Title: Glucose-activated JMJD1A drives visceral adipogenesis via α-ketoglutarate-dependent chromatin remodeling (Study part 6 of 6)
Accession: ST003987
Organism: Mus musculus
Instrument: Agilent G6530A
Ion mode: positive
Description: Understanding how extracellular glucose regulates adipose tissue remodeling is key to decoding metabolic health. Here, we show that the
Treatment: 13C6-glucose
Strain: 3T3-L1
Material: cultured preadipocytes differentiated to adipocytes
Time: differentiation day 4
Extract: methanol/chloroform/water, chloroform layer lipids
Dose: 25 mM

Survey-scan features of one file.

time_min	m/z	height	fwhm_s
12.66	799.663	1.3e3	17
12.66	556.510	6.8e2	9
12.66	592.561	5.2e2	13
12.66	557.513	4.9e2	12
12.66	593.557	3.1e2	10
12.67	225.132	4.7e2	34
12.67	207.158	4.5e2	9
12.67	559.519	4.0e2	9
12.67	641.561	3.3e2	13
12.67	562.527	3.3e2	12
12.67	618.564	2.8e2	5
12.68	1194.810	5.4e2	11
12.68	314.270	3.9e2	19
12.68	575.551	2.7e2	7
12.69	615.553	6.5e2	14
12.69	796.605	3.0e2	6
12.71	704.556	5.2e2	10
12.71	619.567	3.3e2	13
12.71	311.311	3.3e2	13
12.71	127.082	3.1e2	17
12.71	828.647	3.1e2	16
12.72	586.519	4.9e2	4
12.72	617.562	4.4e2	12
12.72	168.120	3.1e2	13
12.73	312.327	6.7e2	9
12.73	252.190	6.5e2	5
12.73	637.555	3.6e2	21
12.73	342.295	3.4e2	7
12.73	401.290	3.0e2	25
12.75	575.515	4.9e2	5
12.75	269.212	3.7e2	5
12.75	424.261	3.4e2	16
12.76	339.288	4.8e2	12
12.76	109.074	3.5e2	21
12.76	185.116	3.3e2	14
12.76	790.625	3.0e2	9
12.77	296.243	6.0e2	39
12.77	155.109	3.5e2	25
12.77	641.573	2.8e2	8
12.78	775.637	1.1e3	20
12.78	142.125	4.6e2	5
12.78	387.275	4.3e2	61
12.78	653.556	2.9e2	13
12.79	757.586	4.0e2	19
12.79	280.164	3.8e2	29
12.79	168.036	3.1e2	13
12.79	654.555	2.9e2	7
12.79	101.062	2.8e2	7
12.80	572.523	7.0e2	11
12.80	313.271	5.2e2	13
12.80	638.546	4.2e2	17
12.81	629.535	9.3e2	22
12.81	798.629	6.1e2	23
12.81	269.219	3.3e2	4
12.81	114.108	3.2e2	9
12.81	127.079	3.1e2	11
12.81	796.593	3.0e2	8
12.81	841.654	2.9e2	9
12.82	804.583	3.0e2	5
12.82	300.257	2.9e2	13
12.83	854.049	3.1e2	5
12.83	573.531	2.8e2	9
12.85	436.343	6.7e2	7
12.85	652.546	5.6e2	17
12.85	633.549	4.0e2	22
12.85	299.257	3.1e2	3
12.86	111.087	6.4e2	7
12.86	575.518	4.6e2	5
12.86	207.158	3.7e2	4
12.88	635.551	3.9e2	17
12.88	587.516	2.8e2	13
12.89	586.506	5.0e2	13
12.89	804.591	4.5e2	11
12.89	638.557	3.2e2	10
12.89	226.194	2.9e2	15
12.90	840.646	7.7e2	15
12.90	372.257	4.2e2	15
12.91	790.642	1.1e3	12
12.91	142.125	4.0e2	7
12.92	822.607	3.1e2	11
12.93	634.540	5.9e2	8
12.96	791.632	5.6e2	12
12.96	114.111	5.2e2	4
12.96	577.508	4.0e2	11
12.97	854.064	3.6e2	9
12.97	207.162	3.5e2	9
12.99	578.513	1.1e3	9
12.99	185.119	2.7e2	11
13.00	252.187	8.8e2	21
13.00	610.615	8.2e2	7
13.00	609.600	3.8e2	5
13.00	835.659	3.0e2	7
13.01	1228.004	6.6e2	5
13.01	209.199	3.6e2	6
13.02	738.518	4.9e2	7
13.02	101.070	3.2e2	7
13.03	707.490	1.1e3	7
13.03	694.494	7.7e2	7
13.03	1325.893	4.2e2	6
13.03	1342.920	2.9e2	5
13.03	866.660	2.8e2	34
13.04	722.519	4.5e2	7
13.04	736.512	3.6e2	8
13.04	155.072	3.2e2	15
13.04	300.259	3.2e2	5
13.06	269.213	3.6e2	7
13.06	607.391	2.9e2	7
13.06	155.112	2.8e2	5
13.07	195.122	1.1e3	450
13.07	541.502	3.6e2	6
13.07	854.055	3.2e2	9
13.07	168.124	3.1e2	23
13.07	752.545	3.0e2	9
13.07	799.627	2.7e2	5
13.08	540.497	5.0e2	7
13.08	542.507	3.2e2	7
13.08	508.575	3.0e2	4
13.09	404.234	4.7e2	17
13.09	185.115	4.0e2	3
13.09	297.243	3.5e2	7
13.09	626.545	3.1e2	4
13.09	819.657	2.9e2	9
13.10	604.558	4.3e2	9
13.10	109.102	4.0e2	3
13.10	237.179	3.5e2	13
13.10	1142.950	3.3e2	4
13.10	822.637	3.3e2	8
13.10	544.508	2.8e2	7
13.11	601.549	1.1e3	6
13.11	800.651	8.2e2	18
13.11	661.556	3.7e2	3
13.12	255.232	3.2e2	10
13.13	602.551	7.3e2	5
13.13	605.561	4.7e2	7
13.13	107.072	3.8e2	18
13.13	607.570	3.6e2	5
13.13	606.559	3.0e2	7
13.13	472.432	3.0e2	13
13.14	660.554	9.8e2	7
13.14	733.582	9.5e2	10
13.14	848.647	6.1e2	10
13.14	621.548	5.7e2	6
13.14	623.557	4.6e2	9
13.14	284.294	4.3e2	17
13.14	627.550	3.9e2	5
13.14	663.562	3.4e2	5
13.14	111.117	3.2e2	42
13.15	225.194	1.2e3	160
13.15	617.538	8.8e2	7
13.15	640.550	5.3e2	7
13.15	401.287	3.6e2	7
13.15	147.066	3.4e2	8
13.17	252.186	7.6e2	6
13.17	301.216	3.8e2	4
13.17	124.096	2.8e2	8
13.17	748.591	2.7e2	9
13.18	508.579	9.9e2	7
13.18	622.545	4.6e2	5
13.19	130.160	9.7e2	44
13.19	524.546	7.5e2	9
13.19	237.179	3.2e2	4
13.19	249.207	3.1e2	5
13.20	142.121	5.3e2	15
13.20	849.649	5.1e2	8
13.20	199.170	4.7e2	31
13.20	127.114	3.4e2	5
13.20	401.294	2.8e2	6
13.21	824.646	1.1e3	7
13.21	252.190	8.3e2	7
13.21	329.159	6.0e2	54
13.21	525.560	5.4e2	8
13.21	768.588	5.0e2	13
13.21	840.695	3.5e2	7
13.21	435.320	3.4e2	11
13.21	819.660	3.2e2	5
13.22	789.668	9.1e2	4
13.22	758.595	7.2e2	10
13.22	269.216	4.2e2	10
13.22	567.516	4.0e2	5
13.22	175.161	3.5e2	15
13.22	203.126	3.4e2	8
13.22	568.521	3.0e2	5
13.22	808.638	2.8e2	7
13.23	566.512	6.4e2	5
13.23	284.292	4.6e2	4
13.23	572.532	2.9e2	5
13.23	406.215	2.8e2	19
13.24	624.548	9.3e2	8
13.24	839.695	8.4e2	6
13.24	239.150	2.7e2	13
13.25	622.609	4.0e2	5
13.27	651.553	1.0e3	5
13.27	652.556	1.0e3	5
13.27	741.577	6.1e2	5
13.27	318.289	5.8e2	5
13.27	419.315	4.6e2	20
13.27	365.356	4.2e2	9
13.27	761.593	4.1e2	9
13.28	666.561	9.8e2	5
13.28	569.513	9.8e2	5
